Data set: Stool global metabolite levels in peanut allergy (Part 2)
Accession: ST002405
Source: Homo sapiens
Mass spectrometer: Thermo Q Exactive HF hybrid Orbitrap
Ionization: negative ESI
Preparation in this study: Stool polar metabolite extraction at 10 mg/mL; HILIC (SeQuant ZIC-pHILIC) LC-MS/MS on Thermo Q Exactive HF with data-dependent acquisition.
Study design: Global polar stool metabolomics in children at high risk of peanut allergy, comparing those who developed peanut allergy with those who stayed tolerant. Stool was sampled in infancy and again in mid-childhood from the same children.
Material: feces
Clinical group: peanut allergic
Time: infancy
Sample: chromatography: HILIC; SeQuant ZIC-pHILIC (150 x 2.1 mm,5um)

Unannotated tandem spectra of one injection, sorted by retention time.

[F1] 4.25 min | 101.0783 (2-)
| m/z | rel. int. |
|---|---|
| 54.1244 | 92 |
| 76.5578 | 75 |
| 77.9392 | 89 |
| 80.0468 | 79 |
| 83.6757 | 87 |
| 83.7279 | 89 |
| 96.2211 | 100 |
| 106.3954 | 87 |
| 112.2668 | 75 |

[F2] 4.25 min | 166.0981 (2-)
| m/z | rel. int. |
|---|---|
| 72.0445 | 6 |
| 79.9563 | 11 |
| 80.0369 | 3 |
| 81.0448 | 8 |
| 110.0715 | 100 |
| 148.0479 | 4 |
| 166.0981 | 30 |

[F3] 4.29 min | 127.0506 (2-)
| m/z | rel. int. |
|---|---|
| 54.1297 | 11 |
| 70.6987 | 9 |
| 75.6721 | 9 |
| 76.2884 | 10 |
| 76.3735 | 10 |
| 83.4063 | 10 |
| 83.8279 | 9 |
| 96.2320 | 13 |
| 107.8854 | 12 |
| 121.7918 | 10 |
| 127.0503 | 100 |
| 133.3974 | 14 |

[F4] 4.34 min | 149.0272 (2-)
| m/z | rel. int. |
|---|---|
| 76.8090 | 6 |
| 77.9456 | 6 |
| 80.2856 | 8 |
| 80.2911 | 6 |
| 86.3653 | 6 |
| 92.1024 | 6 |
| 92.1963 | 6 |
| 101.0234 | 9 |
| 105.0697 | 7 |
| 133.0759 | 8 |
| 147.1749 | 6 |
| 149.0279 | 100 |
| 155.2111 | 7 |
| 155.2244 | 6 |

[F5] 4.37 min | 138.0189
| m/z | rel. int. |
|---|---|
| 94.0289 | 100 |
| 138.0189 | 42 |

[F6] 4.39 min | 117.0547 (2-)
| m/z | rel. int. |
|---|---|
| 71.0492 | 76 |
| 76.8740 | 2 |
| 117.0549 | 100 |
| 133.0528 | 2 |

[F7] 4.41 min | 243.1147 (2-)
| m/z | rel. int. |
|---|---|
| 59.0127 | 1 |
| 79.9563 | 1 |
| 95.9510 | 1 |
| 96.9591 | 19 |
| 191.0374 | 1 |
| 243.1151 | 100 |
| 345.1382 | 1 |
| 389.2692 | 1 |
| 427.2170 | 2 |

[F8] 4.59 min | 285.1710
| m/z | rel. int. |
|---|---|
| 57.0334 | 1 |
| 113.0960 | 1 |
| 125.0349 | 1 |
| 195.0764 | 1 |
| 255.0452 | 1 |
| 285.1714 | 100 |

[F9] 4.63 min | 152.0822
| m/z | rel. int. |
|---|---|
| 58.0287 | 3 |
| 80.0371 | 3 |
| 81.0448 | 7 |
| 110.0715 | 100 |
| 152.0824 | 16 |

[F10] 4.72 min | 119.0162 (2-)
| m/z | rel. int. |
|---|---|
| 58.9360 | 78 |
| 64.4162 | 63 |
| 70.6435 | 74 |
| 71.0490 | 70 |
| 76.8376 | 59 |
| 76.9338 | 65 |
| 80.3464 | 57 |
| 80.3793 | 81 |
| 83.9776 | 66 |
| 83.9835 | 70 |
| 84.0774 | 100 |
| 92.2760 | 62 |
| 96.8358 | 66 |
| 132.9790 | 90 |

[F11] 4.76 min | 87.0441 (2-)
| m/z | rel. int. |
|---|---|
| 54.1240 | 2 |
| 55.2143 | 1 |
| 58.9325 | 1 |
| 70.5658 | 1 |
| 72.8744 | 1 |
| 76.3342 | 1 |
| 77.9415 | 2 |
| 79.5147 | 2 |
| 87.0442 | 100 |
| 96.2223 | 2 |

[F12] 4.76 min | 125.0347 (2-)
| m/z | rel. int. |
|---|---|
| 70.6876 | 2 |
| 70.7403 | 2 |
| 77.9339 | 2 |
| 83.5512 | 2 |
| 86.3540 | 3 |
| 87.7891 | 3 |
| 96.2159 | 3 |
| 107.8682 | 3 |
| 125.0348 | 100 |
| 132.9526 | 3 |

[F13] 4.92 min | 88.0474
| m/z | rel. int. |
|---|---|
| 67.0733 | 1 |
| 73.8889 | 1 |
| 88.0475 | 100 |

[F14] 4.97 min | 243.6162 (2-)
| m/z | rel. int. |
|---|---|
| 79.9560 | 1 |
| 96.9592 | 15 |
| 98.9550 | 1 |
| 243.6169 | 100 |
| 346.1418 | 1 |
| 390.2755 | 1 |
| 428.2209 | 1 |

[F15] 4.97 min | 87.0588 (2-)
| m/z | rel. int. |
|---|---|
| 80.4182 | 100 |

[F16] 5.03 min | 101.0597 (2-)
| m/z | rel. int. |
|---|---|
| 54.1318 | 1 |
| 56.9947 | 4 |
| 60.9918 | 2 |
| 76.5151 | 1 |
| 77.9498 | 1 |
| 80.0104 | 1 |
| 83.6910 | 1 |
| 96.2333 | 1 |
| 101.0599 | 100 |
| 107.8913 | 1 |

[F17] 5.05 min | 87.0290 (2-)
| m/z | rel. int. |
|---|---|
| 87.0442 | 100 |

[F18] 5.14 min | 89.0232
| m/z | rel. int. |
|---|---|
| 58.9398 | 1 |
| 71.0125 | 4 |
| 89.0234 | 100 |

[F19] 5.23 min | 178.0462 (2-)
| m/z | rel. int. |
|---|---|
| 79.9563 | 100 |
| 163.0760 | 11 |
| 178.0469 | 8 |

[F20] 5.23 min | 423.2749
| m/z | rel. int. |
|---|---|
| 69.0333 | 1 |
| 133.0630 | 1 |
| 423.2763 | 100 |

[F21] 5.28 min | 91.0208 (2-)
| m/z | rel. int. |
|---|---|
| 59.0127 | 2 |
| 59.9663 | 11 |
| 74.9898 | 100 |
| 75.9613 | 4 |
| 91.0212 | 19 |
| 93.0004 | 71 |

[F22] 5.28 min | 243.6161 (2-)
| m/z | rel. int. |
|---|---|
| 79.9565 | 1 |
| 96.9592 | 16 |
| 243.6169 | 100 |
| 346.1421 | 1 |
| 390.2740 | 1 |

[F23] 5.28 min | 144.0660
| m/z | rel. int. |
|---|---|
| 74.0235 | 3 |
| 76.0649 | 2 |
| 83.0568 | 2 |
| 88.0394 | 100 |
| 102.0552 | 13 |
| 107.8701 | 2 |
| 144.0660 | 30 |

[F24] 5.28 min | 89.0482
| m/z | rel. int. |
|---|---|
| 56.9854 | 2 |
| 58.9299 | 2 |
| 71.0125 | 4 |
| 87.0075 | 3 |
| 89.0483 | 100 |

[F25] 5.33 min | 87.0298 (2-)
| m/z | rel. int. |
|---|---|
| 87.0442 | 100 |

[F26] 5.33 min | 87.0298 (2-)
| m/z | rel. int. |
|---|---|
| 87.0442 | 100 |

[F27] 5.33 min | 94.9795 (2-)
| m/z | rel. int. |
|---|---|
| 76.9690 | 100 |
| 94.9796 | 43 |

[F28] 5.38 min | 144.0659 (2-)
| m/z | rel. int. |
|---|---|
| 80.3915 | 2 |
| 84.0835 | 2 |
| 88.0394 | 100 |
| 96.2149 | 2 |
| 102.0551 | 27 |
| 144.0659 | 31 |
| 155.3039 | 3 |

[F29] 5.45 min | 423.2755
| m/z | rel. int. |
|---|---|
| 69.0335 | 2 |
| 83.0489 | 1 |
| 300.3748 | 1 |
| 423.2762 | 100 |

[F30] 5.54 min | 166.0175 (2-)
| m/z | rel. int. |
|---|---|
| 79.9563 | 52 |
| 80.9643 | 2 |
| 166.0176 | 100 |

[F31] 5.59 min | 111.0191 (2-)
| m/z | rel. int. |
|---|---|
| 58.9384 | 4 |
| 60.7410 | 3 |
| 64.4185 | 3 |
| 79.9677 | 3 |
| 83.8195 | 3 |
| 84.3809 | 2 |
| 86.3643 | 3 |
| 87.4824 | 3 |
| 96.2271 | 5 |
| 107.0531 | 3 |
| 107.8821 | 4 |
| 111.0190 | 100 |
| 121.7896 | 3 |
| 126.1449 | 2 |

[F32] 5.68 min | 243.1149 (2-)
| m/z | rel. int. |
|---|---|
| 79.9563 | 3 |
| 95.9513 | 1 |
| 96.9591 | 10 |
| 243.1153 | 100 |
| 345.1382 | 4 |

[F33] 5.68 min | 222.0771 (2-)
| m/z | rel. int. |
|---|---|
| 58.0288 | 13 |
| 63.9613 | 6 |
| 70.0285 | 5 |
| 78.9849 | 13 |
| 79.9561 | 3 |
| 88.0391 | 3 |
| 107.0492 | 14 |
| 119.0493 | 7 |
| 163.0396 | 8 |
| 178.0869 | 22 |
| 180.0663 | 100 |
| 222.0768 | 86 |

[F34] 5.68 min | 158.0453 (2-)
| m/z | rel. int. |
|---|---|
| 58.0285 | 2 |
| 84.0446 | 9 |
| 86.0602 | 61 |
| 112.0395 | 100 |
| 114.0551 | 33 |
| 114.0915 | 11 |
| 116.0711 | 18 |
| 158.0454 | 64 |

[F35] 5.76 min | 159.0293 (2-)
| m/z | rel. int. |
|---|---|
| 57.0335 | 16 |
| 59.0126 | 3 |
| 69.0334 | 5 |
| 85.0286 | 9 |
| 87.0633 | 3 |
| 97.0286 | 39 |
| 99.0076 | 2 |
| 113.0234 | 6 |
| 113.0432 | 7 |
| 115.0390 | 15 |
| 115.0948 | 4 |
| 117.0743 | 4 |
| 141.0187 | 3 |
| 159.0294 | 100 |

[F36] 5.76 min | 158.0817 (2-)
| m/z | rel. int. |
|---|---|
| 58.0287 | 9 |
| 68.0497 | 7 |
| 84.0445 | 11 |
| 86.0602 | 61 |
| 112.0395 | 100 |
| 114.0552 | 35 |
| 114.0916 | 44 |
| 116.0709 | 57 |
| 140.0710 | 4 |
| 158.0817 | 79 |

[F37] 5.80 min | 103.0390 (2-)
| m/z | rel. int. |
|---|---|
| 57.0335 | 66 |
| 85.0280 | 3 |
| 101.0229 | 3 |
| 103.0391 | 100 |

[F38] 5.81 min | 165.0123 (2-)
| m/z | rel. int. |
|---|---|
| 57.9746 | 22 |
| 59.0127 | 2 |
| 65.9974 | 7 |
| 80.9640 | 2 |
| 108.0194 | 48 |
| 121.0654 | 3 |
| 126.0300 | 20 |
| 132.0321 | 8 |
| 133.0398 | 8 |
| 149.0090 | 2 |
| 165.0131 | 100 |

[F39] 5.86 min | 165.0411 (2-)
| m/z | rel. int. |
|---|---|
| 57.9746 | 5 |
| 65.9975 | 2 |
| 108.0194 | 18 |
| 126.0301 | 7 |
| 132.0320 | 2 |
| 133.0400 | 2 |
| 165.0413 | 100 |

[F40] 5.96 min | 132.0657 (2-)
| m/z | rel. int. |
|---|---|
| 58.0285 | 32 |
| 59.0125 | 31 |
| 71.0126 | 30 |
| 72.0443 | 12 |
| 73.6167 | 10 |
| 76.8497 | 14 |
| 80.3051 | 11 |
| 83.9939 | 14 |
| 84.0445 | 71 |
| 87.9480 | 10 |
| 90.0549 | 11 |
| 100.0393 | 100 |
| 114.0548 | 13 |
| 132.0654 | 65 |

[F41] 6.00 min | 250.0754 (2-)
| m/z | rel. int. |
|---|---|
| 79.9563 | 22 |
| 80.9641 | 6 |
| 96.9594 | 2 |
| 106.9799 | 4 |
| 124.0065 | 1 |
| 250.0759 | 100 |

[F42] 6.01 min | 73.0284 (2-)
| m/z | rel. int. |
|---|---|
| 70.6941 | 1 |
| 73.0285 | 100 |
| 80.4713 | 1 |

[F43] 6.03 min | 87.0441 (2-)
| m/z | rel. int. |
|---|---|
| 70.2715 | 1 |
| 70.3195 | 1 |
| 73.2895 | 1 |
| 73.3113 | 1 |
| 76.5151 | 1 |
| 76.5393 | 1 |
| 76.5693 | 1 |
| 77.9438 | 1 |
| 83.6445 | 1 |
| 83.6572 | 1 |
| 83.6914 | 1 |
| 87.0441 | 100 |
| 96.3513 | 1 |
| 103.9769 | 1 |

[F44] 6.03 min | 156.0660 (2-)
| m/z | rel. int. |
|---|---|
| 84.0447 | 6 |
| 114.0552 | 100 |
| 156.0660 | 23 |

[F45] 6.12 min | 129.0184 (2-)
| m/z | rel. int. |
|---|---|
| 64.4128 | 2 |
| 83.2084 | 2 |
| 83.3127 | 2 |
| 85.0285 | 100 |
| 87.2321 | 3 |
| 87.9449 | 2 |
| 101.0235 | 42 |
| 129.0186 | 64 |

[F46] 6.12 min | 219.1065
| m/z | rel. int. |
|---|---|
| 71.0129 | 9 |
| 71.0492 | 12 |
| 72.0160 | 3 |
| 72.0524 | 8 |
| 88.0394 | 98 |
| 89.0362 | 6 |
| 89.0426 | 51 |
| 133.0312 | 2 |
| 146.0815 | 22 |
| 147.0851 | 40 |
| 219.1073 | 100 |

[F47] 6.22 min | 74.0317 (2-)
| m/z | rel. int. |
|---|---|
| 70.6945 | 1 |
| 74.0318 | 100 |

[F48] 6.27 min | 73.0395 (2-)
| m/z | rel. int. |
|---|---|
| 73.0285 | 100 |

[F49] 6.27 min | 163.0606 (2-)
| m/z | rel. int. |
|---|---|
| 71.0128 | 15 |
| 73.0285 | 16 |
| 75.0074 | 1 |
| 77.0396 | 1 |
| 83.0492 | 3 |
| 84.1985 | 1 |
| 87.0076 | 5 |
| 89.0234 | 39 |
| 107.8825 | 1 |
| 117.0548 | 1 |
| 133.2444 | 1 |
| 145.0500 | 9 |
| 155.4155 | 1 |
| 163.0608 | 100 |

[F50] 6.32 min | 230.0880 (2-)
| m/z | rel. int. |
|---|---|
| 58.9388 | 1 |
| 72.9919 | 2 |
| 75.0076 | 2 |
| 76.2719 | 1 |
| 76.2840 | 1 |
| 79.6997 | 1 |
| 79.9561 | 2 |
| 83.3635 | 1 |
| 86.3674 | 1 |
| 96.9591 | 22 |
| 107.8812 | 1 |
| 207.0850 | 2 |
| 230.0889 | 100 |
| 385.1705 | 9 |

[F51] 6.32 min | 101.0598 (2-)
| m/z | rel. int. |
|---|---|
| 56.9946 | 20 |
| 57.0333 | 2 |
| 60.9919 | 9 |
| 64.4176 | 2 |
| 73.1109 | 2 |
| 73.5827 | 2 |
| 73.5977 | 2 |
| 73.6023 | 3 |
| 73.7100 | 2 |
| 80.0397 | 2 |
| 84.0353 | 3 |
| 86.3652 | 3 |
| 86.8636 | 2 |
| 101.0598 | 100 |

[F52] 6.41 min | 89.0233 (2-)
| m/z | rel. int. |
|---|---|
| 59.0126 | 1 |
| 70.6987 | 1 |
| 71.0126 | 2 |
| 73.7650 | 1 |
| 77.0078 | 1 |
| 77.0124 | 2 |
| 77.0712 | 1 |
| 84.1690 | 2 |
| 84.1942 | 1 |
| 86.3671 | 1 |
| 89.0235 | 100 |
| 92.4066 | 1 |
| 107.1085 | 1 |
| 107.8865 | 1 |

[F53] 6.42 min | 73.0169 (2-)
| m/z | rel. int. |
|---|---|
| 73.0285 | 100 |

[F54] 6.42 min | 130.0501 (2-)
| m/z | rel. int. |
|---|---|
| 83.5593 | 2 |
| 85.0283 | 3 |
| 86.0319 | 20 |
| 88.0395 | 100 |
| 102.0271 | 12 |
| 130.0499 | 10 |

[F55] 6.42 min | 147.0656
| m/z | rel. int. |
|---|---|
| 57.0333 | 7 |
| 58.9366 | 5 |
| 59.0128 | 100 |
| 71.0490 | 7 |
| 76.9339 | 5 |
| 84.0538 | 4 |
| 84.0831 | 4 |
| 88.0086 | 5 |
| 101.0594 | 24 |
| 107.8828 | 5 |
| 133.1485 | 4 |
| 133.1581 | 6 |
| 147.0660 | 87 |

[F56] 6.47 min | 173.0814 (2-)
| m/z | rel. int. |
|---|---|
| 59.0128 | 57 |
| 111.0440 | 4 |
| 111.0804 | 2 |
| 113.0599 | 9 |
| 155.0340 | 2 |
| 173.0815 | 100 |

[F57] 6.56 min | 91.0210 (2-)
| m/z | rel. int. |
|---|---|
| 59.9662 | 11 |
| 74.9898 | 100 |
| 75.9609 | 4 |
| 91.0212 | 16 |
| 93.0004 | 67 |

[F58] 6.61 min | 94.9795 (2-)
| m/z | rel. int. |
|---|---|
| 76.9690 | 100 |
| 94.9797 | 40 |

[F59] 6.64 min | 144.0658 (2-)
| m/z | rel. int. |
|---|---|
| 58.0287 | 27 |
| 62.9084 | 3 |
| 73.8597 | 3 |
| 77.0009 | 3 |
| 84.0443 | 4 |
| 100.0759 | 72 |
| 100.1345 | 3 |
| 102.0551 | 100 |
| 107.8766 | 3 |
| 115.5961 | 3 |
| 126.0553 | 23 |
| 126.1418 | 3 |
| 144.0651 | 79 |
| 155.5378 | 5 |

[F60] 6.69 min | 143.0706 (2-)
| m/z | rel. int. |
|---|---|
| 59.0127 | 3 |
| 64.4178 | 1 |
| 76.6561 | 1 |
| 77.9448 | 1 |
| 80.1016 | 1 |
| 83.6611 | 1 |
| 95.0491 | 1 |
| 96.5710 | 1 |
| 97.0650 | 11 |
| 107.8832 | 1 |
| 111.5753 | 1 |
| 130.6929 | 1 |
| 143.0708 | 100 |
| 155.2428 | 1 |

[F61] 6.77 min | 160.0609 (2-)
| m/z | rel. int. |
|---|---|
| 58.0287 | 44 |
| 74.0237 | 67 |
| 84.0445 | 12 |
| 86.0598 | 7 |
| 88.0392 | 10 |
| 98.0600 | 17 |
| 112.0392 | 13 |
| 114.0548 | 18 |
| 116.0344 | 12 |
| 116.0490 | 12 |
| 118.0502 | 12 |
| 130.0502 | 44 |
| 142.0503 | 9 |
| 160.0609 | 100 |

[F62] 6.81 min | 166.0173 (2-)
| m/z | rel. int. |
|---|---|
| 79.9564 | 46 |
| 80.9643 | 4 |
| 100.0394 | 1 |
| 102.0552 | 2 |
| 106.9800 | 8 |
| 124.0066 | 3 |
| 166.0176 | 100 |

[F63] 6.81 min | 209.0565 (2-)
| m/z | rel. int. |
|---|---|
| 66.0339 | 14 |
| 70.0287 | 6 |
| 94.0289 | 100 |
| 114.0188 | 19 |
| 137.0714 | 7 |
| 165.0664 | 18 |
| 209.0573 | 2 |

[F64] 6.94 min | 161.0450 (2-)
| m/z | rel. int. |
|---|---|
| 59.0127 | 5 |
| 71.0126 | 9 |
| 72.9921 | 27 |
| 73.0282 | 5 |
| 74.0236 | 17 |
| 75.0268 | 7 |
| 81.0333 | 8 |
| 85.0281 | 6 |
| 87.0074 | 8 |
| 99.0443 | 53 |
| 113.0233 | 3 |
| 117.0375 | 6 |
| 143.0343 | 100 |
| 161.0453 | 22 |

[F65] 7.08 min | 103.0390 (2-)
| m/z | rel. int. |
|---|---|
| 57.0332 | 6 |
| 58.9397 | 4 |
| 59.0128 | 100 |
| 77.9494 | 4 |
| 79.8356 | 5 |
| 83.3714 | 4 |
| 83.4387 | 4 |
| 83.4966 | 4 |
| 83.5118 | 5 |
| 96.2331 | 4 |
| 103.0391 | 47 |
| 106.3044 | 6 |
| 107.8835 | 4 |
| 121.7937 | 4 |

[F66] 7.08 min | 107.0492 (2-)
| m/z | rel. int. |
|---|---|
| 58.9348 | 1 |
| 70.6945 | 1 |
| 76.8659 | 1 |
| 86.3601 | 1 |
| 87.8797 | 1 |
| 87.9652 | 1 |
| 101.5499 | 1 |
| 107.0493 | 100 |
| 123.0444 | 4 |

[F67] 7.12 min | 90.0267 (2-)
| m/z | rel. int. |
|---|---|
| 63.5348 | 3 |
| 64.4183 | 4 |
| 70.5115 | 4 |
| 73.5595 | 3 |
| 73.8320 | 3 |
| 80.4786 | 3 |
| 90.0268 | 100 |
| 92.4651 | 4 |
| 96.2315 | 4 |

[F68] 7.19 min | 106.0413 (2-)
| m/z | rel. int. |
|---|---|
| 76.5499 | 29 |
| 76.6348 | 23 |
| 76.7169 | 25 |
| 77.7711 | 24 |
| 79.9890 | 23 |
| 80.0798 | 24 |
| 83.6967 | 23 |
| 83.8422 | 25 |
| 87.6992 | 30 |
| 87.7904 | 23 |
| 91.8146 | 24 |
| 96.2284 | 26 |
| 96.4667 | 23 |
| 106.0403 | 100 |

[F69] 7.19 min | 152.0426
| m/z | rel. int. |
|---|---|
| 107.0490 | 10 |
| 108.0527 | 100 |
| 109.0240 | 3 |
| 110.0713 | 22 |
| 122.0315 | 4 |
| 124.0475 | 4 |
| 133.0034 | 3 |
| 152.0431 | 71 |

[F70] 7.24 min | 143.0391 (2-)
| m/z | rel. int. |
|---|---|
| 95.0492 | 27 |
| 97.0649 | 100 |
| 125.0599 | 100 |
| 141.0554 | 35 |

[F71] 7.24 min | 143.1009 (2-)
| m/z | rel. int. |
|---|---|
| 95.0492 | 28 |
| 97.0648 | 100 |
| 125.0598 | 85 |
| 141.0550 | 31 |

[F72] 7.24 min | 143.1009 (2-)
| m/z | rel. int. |
|---|---|
| 95.0492 | 27 |
| 97.0649 | 100 |
| 125.0599 | 92 |
| 141.0551 | 25 |

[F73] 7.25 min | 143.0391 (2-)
| m/z | rel. int. |
|---|---|
| 95.0494 | 27 |
| 97.0648 | 96 |
| 125.0600 | 100 |
| 141.0551 | 33 |

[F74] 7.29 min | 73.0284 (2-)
| m/z | rel. int. |
|---|---|
| 58.9372 | 1 |
| 70.6987 | 1 |
| 73.0285 | 100 |
| 76.6264 | 1 |
| 77.9440 | 1 |
| 79.9302 | 1 |
| 83.4298 | 1 |
| 83.4473 | 1 |

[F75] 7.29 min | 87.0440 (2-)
| m/z | rel. int. |
|---|---|
| 53.5735 | 2 |
| 54.3504 | 2 |
| 56.8967 | 2 |
| 58.9364 | 2 |
| 67.0776 | 2 |
| 70.0878 | 2 |
| 73.0504 | 2 |
| 76.3398 | 2 |
| 83.3451 | 2 |
| 83.3508 | 2 |
| 83.3746 | 2 |
| 83.3799 | 3 |
| 83.4644 | 3 |
| 87.0442 | 100 |

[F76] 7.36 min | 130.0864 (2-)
| m/z | rel. int. |
|---|---|
| 96.2277 | 1 |
| 107.8790 | 1 |
| 130.0865 | 100 |

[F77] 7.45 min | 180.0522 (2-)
| m/z | rel. int. |
|---|---|
| 66.0087 | 8 |
| 92.0114 | 2 |
| 92.0244 | 6 |
| 96.2205 | 1 |
| 110.0350 | 1 |
| 120.0062 | 2 |
| 122.0226 | 9 |
| 135.0305 | 31 |
| 137.0462 | 5 |
| 155.5661 | 1 |
| 163.0257 | 17 |
| 165.0287 | 5 |
| 180.0525 | 100 |

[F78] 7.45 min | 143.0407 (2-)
| m/z | rel. int. |
|---|---|
| 95.0494 | 33 |
| 97.0649 | 100 |
| 125.0599 | 89 |
| 141.0549 | 30 |

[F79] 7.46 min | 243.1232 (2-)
| m/z | rel. int. |
|---|---|
| 59.0128 | 20 |
| 61.9873 | 14 |
| 96.2304 | 1 |
| 107.8840 | 1 |
| 133.0087 | 1 |
| 139.1121 | 14 |
| 153.0665 | 1 |
| 155.1406 | 1 |
| 181.1232 | 17 |
| 183.1024 | 39 |
| 199.1338 | 12 |
| 219.8776 | 1 |
| 225.1135 | 14 |
| 243.1242 | 100 |

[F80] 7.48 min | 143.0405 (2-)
| m/z | rel. int. |
|---|---|
| 95.0495 | 24 |
| 97.0649 | 100 |
| 125.0600 | 92 |
| 141.0551 | 25 |

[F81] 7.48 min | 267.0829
| m/z | rel. int. |
|---|---|
| 61.9873 | 100 |
| 108.0189 | 2 |
| 151.0255 | 6 |
| 204.0876 | 7 |

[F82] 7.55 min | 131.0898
| m/z | rel. int. |
|---|---|
| 58.9330 | 1 |
| 80.0487 | 1 |
| 85.0646 | 1 |
| 131.0902 | 100 |

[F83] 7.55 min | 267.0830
| m/z | rel. int. |
|---|---|
| 61.9873 | 100 |
| 151.0255 | 6 |
| 204.0875 | 19 |

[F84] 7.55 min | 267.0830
| m/z | rel. int. |
|---|---|
| 61.9873 | 100 |
| 151.0253 | 7 |
| 204.0876 | 20 |

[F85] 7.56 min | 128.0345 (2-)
| m/z | rel. int. |
|---|---|
| 73.6042 | 1 |
| 77.7938 | 1 |
| 77.9133 | 1 |
| 80.4111 | 1 |
| 84.0690 | 1 |
| 87.5096 | 1 |
| 96.2212 | 1 |
| 96.2278 | 1 |
| 101.5191 | 1 |
| 107.8811 | 1 |
| 118.9156 | 1 |
| 124.1122 | 1 |
| 128.0344 | 100 |
| 132.9826 | 2 |

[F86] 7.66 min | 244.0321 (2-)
| m/z | rel. int. |
|---|---|
| 59.0127 | 5 |
| 61.9873 | 7 |
| 83.0238 | 4 |
| 112.0508 | 7 |
| 138.0302 | 4 |
| 140.1156 | 3 |
| 154.0616 | 51 |
| 181.0364 | 100 |
| 182.1266 | 5 |
| 184.1055 | 10 |
| 200.1377 | 3 |
| 226.1178 | 4 |

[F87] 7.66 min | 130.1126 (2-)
| m/z | rel. int. |
|---|---|
| 84.0809 | 100 |

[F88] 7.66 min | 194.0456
| m/z | rel. int. |
|---|---|
| 107.0366 | 7 |
| 108.0446 | 100 |
| 150.0553 | 8 |
| 152.0347 | 97 |
| 194.0457 | 72 |

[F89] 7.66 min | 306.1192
| m/z | rel. int. |
|---|---|
| 61.9873 | 100 |
| 243.1241 | 28 |

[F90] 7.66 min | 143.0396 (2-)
| m/z | rel. int. |
|---|---|
| 95.0491 | 23 |
| 97.0648 | 100 |
| 125.0600 | 99 |
| 141.0551 | 32 |

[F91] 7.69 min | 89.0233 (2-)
| m/z | rel. int. |
|---|---|
| 56.5174 | 1 |
| 59.0125 | 1 |
| 71.0125 | 3 |
| 77.9463 | 1 |
| 86.3675 | 1 |
| 87.0072 | 2 |
| 89.0234 | 100 |
